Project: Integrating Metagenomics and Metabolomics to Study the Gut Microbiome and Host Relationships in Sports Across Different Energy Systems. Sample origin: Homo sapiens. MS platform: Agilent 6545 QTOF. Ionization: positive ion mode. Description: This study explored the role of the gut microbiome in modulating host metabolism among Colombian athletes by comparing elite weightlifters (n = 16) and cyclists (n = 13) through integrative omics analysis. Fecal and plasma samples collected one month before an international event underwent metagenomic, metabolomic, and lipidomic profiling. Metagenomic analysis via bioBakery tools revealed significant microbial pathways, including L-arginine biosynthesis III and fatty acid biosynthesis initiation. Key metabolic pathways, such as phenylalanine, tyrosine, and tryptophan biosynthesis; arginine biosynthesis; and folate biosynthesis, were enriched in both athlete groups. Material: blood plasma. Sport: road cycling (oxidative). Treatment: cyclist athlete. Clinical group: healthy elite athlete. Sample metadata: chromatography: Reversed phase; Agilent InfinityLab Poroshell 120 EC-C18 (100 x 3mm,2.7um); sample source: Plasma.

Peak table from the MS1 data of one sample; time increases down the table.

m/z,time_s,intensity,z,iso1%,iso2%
1023.053,564,4.0e3,1,37,-
966.392,564,3.6e3,-,-,-
1023.771,564,3.5e3,1,81,-
1026.531,564,2.9e3,-,-,-
1080.498,564,2.8e3,-,-,-
1090.622,564,2.6e3,-,-,-
1082.868,564,2.4e3,-,-,-
909.001,564,2.3e3,-,-,-
286.144,564,2.2e3,-,-,-
248.124,564,1.9e3,-,-,-
1023.953,564,1.8e3,3,237,-
1026.233,564,1.5e3,-,-,-
1024.828,564,1.5e3,-,-,-
967.560,564,1.5e3,-,-,-
1078.339,564,1.5e3,-,-,-
815.423,564,1.5e3,-,-,-
965.387,564,1.3e3,-,-,-
1084.312,564,1.3e3,-,-,-
1079.621,565,7.5e3,1,55,20
1086.879,565,6.4e3,-,-,-
959.446,565,5.6e3,1,30,-
959.338,565,4.9e3,-,-,-
959.279,565,4.7e3,3,97,-
1016.179,565,4.2e3,1,54,-
1015.474,565,4.0e3,-,-,-
959.222,565,3.4e3,3,115,-
1082.618,565,3.4e3,-,-,-
1087.755,565,3.3e3,1,92,49
702.342,565,3.1e3,-,-,-
1082.681,565,2.9e3,-,-,-
1090.748,565,2.8e3,-,-,-
1080.744,565,2.8e3,1,69,99
959.779,565,2.6e3,-,-,-
1026.593,565,2.5e3,-,-,-
1078.748,565,2.5e3,-,-,-
1090.495,565,2.5e3,-,-,-
1016.294,565,2.3e3,-,-,-
1018.998,565,2.2e3,-,-,-
1026.288,565,2.2e3,-,-,-
959.169,565,2.1e3,3,230,-
1088.884,565,2.1e3,-,-,-
908.954,565,1.9e3,-,-,-
1081.364,565,1.8e3,-,-,-
1089.124,565,1.7e3,-,-,-
915.685,565,1.7e3,-,-,-
1079.920,565,1.6e3,3,173,-
1084.099,565,1.5e3,-,-,-
966.964,565,1.5e3,-,-,-
962.497,565,1.4e3,-,-,-
969.609,565,1.4e3,-,-,-
1085.804,565,1.4e3,-,-,-
1090.188,565,1.4e3,-,-,-
520.341,565,1.3e3,-,-,-
1022.949,565,1.3e3,-,-,-
1090.932,565,1.3e3,-,-,-
1016.000,566,9.0e3,1,34,-
1015.591,566,7.6e3,-,-,-
1078.875,566,6.2e3,1,28,30
1015.528,566,6.0e3,-,-,-
1071.244,566,5.8e3,-,-,-
966.506,566,5.1e3,-,-,-
959.393,566,5.1e3,-,-,-
1070.994,566,4.6e3,2,96,-
1079.685,566,4.5e3,1,68,34
1071.556,566,4.0e3,1,60,-
1090.563,566,3.5e3,-,-,-
1008.172,566,3.4e3,-,-,-
959.665,566,3.4e3,-,-,-
966.782,566,3.4e3,-,-,-
1080.434,566,3.0e3,2,76,-
1082.806,566,2.8e3,-,-,-
966.227,566,2.6e3,3,266,-
1026.409,566,2.6e3,-,-,-
1082.559,566,2.5e3,-,-,-
1026.478,566,2.4e3,-,-,-
1072.733,566,2.2e3,-,-,-
1017.224,566,2.1e3,-,-,-
966.848,566,2.0e3,-,-,-
1009.644,566,2.0e3,-,-,-
1089.503,566,2.0e3,-,-,-
1018.880,566,2.0e3,-,-,-
1071.808,566,1.8e3,-,-,-
1008.007,566,1.8e3,-,-,-
1086.675,566,1.7e3,-,-,-
915.900,566,1.7e3,-,-,-
1016.353,566,1.7e3,-,-,-
952.390,566,1.7e3,-,-,-
1019.033,566,1.6e3,-,-,-
147.077,566,1.6e3,-,-,-
1078.116,566,1.5e3,-,-,-
1017.243,566,1.5e3,-,-,-
1071.058,567,6.8e3,-,-,-
1071.309,567,6.7e3,-,-,-
1071.122,567,6.2e3,-,-,-
1071.371,567,5.9e3,-,-,-
1008.352,567,5.9e3,-,-,-
1008.410,567,5.1e3,-,-,-
1078.815,567,3.5e3,1,61,83
1070.932,567,3.4e3,2,139,-
1008.053,567,2.8e3,-,-,-
